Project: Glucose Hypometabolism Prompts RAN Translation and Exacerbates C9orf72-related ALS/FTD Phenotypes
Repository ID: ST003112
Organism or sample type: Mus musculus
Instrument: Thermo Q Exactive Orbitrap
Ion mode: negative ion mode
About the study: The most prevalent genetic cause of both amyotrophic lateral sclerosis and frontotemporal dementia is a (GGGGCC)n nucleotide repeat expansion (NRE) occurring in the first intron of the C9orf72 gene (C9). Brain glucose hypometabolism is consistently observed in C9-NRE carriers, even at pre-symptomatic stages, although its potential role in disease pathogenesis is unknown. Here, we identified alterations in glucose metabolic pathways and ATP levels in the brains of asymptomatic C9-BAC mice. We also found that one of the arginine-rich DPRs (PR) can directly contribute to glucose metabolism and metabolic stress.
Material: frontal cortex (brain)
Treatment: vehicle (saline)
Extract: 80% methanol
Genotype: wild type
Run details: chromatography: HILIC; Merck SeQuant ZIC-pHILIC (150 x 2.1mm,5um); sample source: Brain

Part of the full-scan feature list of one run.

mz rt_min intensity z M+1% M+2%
339.983 7.43 4.4e4 - - -
102.028 7.43 3.9e4 - - -
127.001 7.43 2.5e4 - - -
85.029 7.45 2.7e5 1 6 -
280.103 7.45 7.2e4 - - -
387.108 7.45 5.0e4 - - -
190.018 7.45 4.1e4 - - -
181.012 7.45 3.3e4 - - -
96.987 7.45 2.6e4 - - -
167.017 7.45 2.4e4 - - -
406.084 7.45 2.4e4 - - -
127.999 7.45 2.4e4 - - -
189.004 7.47 3.5e5 - - -
220.082 7.47 1.1e5 - - -
125.900 7.47 4.9e4 - - -
382.045 7.47 4.6e4 - - -
324.081 7.47 2.9e4 - - -
394.099 7.47 2.9e4 - - -
258.056 7.47 2.7e4 - - -
142.051 7.49 3.1e5 1 8 -
226.012 7.49 2.8e5 - - -
302.099 7.49 2.8e5 1 14 -
334.078 7.49 1.1e5 - - -
283.078 7.49 7.6e4 - - -
316.067 7.49 4.1e4 - - -
206.049 7.49 2.7e4 - - -
222.098 7.51 1.6e5 - - -
285.085 7.51 8.4e4 - - -
367.088 7.51 3.3e4 - - -
258.075 7.51 2.8e4 - - -
355.067 7.53 1.8e5 1 18 -
255.019 7.53 1.7e5 - - -
122.025 7.53 1.4e5 - - -
339.086 7.53 8.6e4 - - -
256.059 7.53 7.3e4 - - -
369.133 7.53 7.0e4 - - -
256.970 7.53 5.9e4 - - -
256.020 7.53 5.5e4 - - -
319.076 7.53 4.4e4 - - -
391.129 7.53 3.4e4 - - -
221.025 7.53 3.4e4 - - -
312.050 7.53 3.1e4 - - -
141.023 7.53 3.0e4 - - -
304.044 7.53 2.8e4 - - -
402.140 7.53 2.3e4 - - -
282.119 7.53 2.3e4 - - -
274.981 7.55 3.7e5 1 6 32
322.060 7.55 2.4e5 1 14 6
82.954 7.55 2.3e5 - - -
230.046 7.55 1.7e5 - - -
253.031 7.55 1.6e5 - - -
163.061 7.55 1.1e5 - - -
84.951 7.55 7.3e4 - - -
100.040 7.55 4.6e4 - - -
352.104 7.55 3.2e4 - - -
372.093 7.55 3.1e4 - - -
193.024 7.55 2.8e4 - - -
312.112 7.55 2.7e4 - - -
244.031 7.55 2.5e4 - - -
258.967 7.55 2.5e4 - - -
227.015 7.55 2.4e4 - - -
344.111 7.57 7.8e4 - - -
135.045 7.57 5.8e4 - - -
130.014 7.57 5.1e4 - - -
94.030 7.57 4.3e4 - - -
163.040 7.57 3.2e4 - - -
141.011 7.57 2.9e4 - - -
340.924 7.57 2.7e4 - - -
276.931 7.57 2.3e4 - - -
196.028 7.59 1.2e5 - - -
109.041 7.59 9.8e4 - - -
322.009 7.59 6.2e4 - - -
172.025 7.59 3.5e4 - - -
193.072 7.59 3.1e4 - - -
256.919 7.59 2.4e4 - - -
401.057 7.62 4.3e4 - - -
148.033 7.62 4.2e4 - - -
119.030 7.62 3.1e4 - - -
223.020 7.64 1.1e5 - - -
165.077 7.64 4.8e4 - - -
235.953 7.66 5.5e4 - - -
350.109 7.66 4.1e4 - - -
336.898 7.66 2.3e4 - - -
352.088 7.68 3.0e5 1 13 -
352.141 7.68 1.2e5 - - -
118.023 7.68 3.0e4 - - -
132.868 7.68 2.9e4 - - -
209.030 7.70 1.3e5 - - -
156.998 7.70 6.8e4 - - -
208.934 7.70 6.3e4 - - -
390.981 7.70 3.9e4 - - -
199.037 7.72 8.9e4 - - -
147.946 7.72 6.7e4 - - -
372.970 7.72 6.5e4 - - -
391.065 7.72 4.7e4 - - -
149.944 7.72 3.3e4 - - -
364.158 7.72 3.2e4 - - -
210.931 7.72 2.6e4 - - -
370.045 7.72 2.5e4 - - -
192.023 7.74 1.1e5 - - -
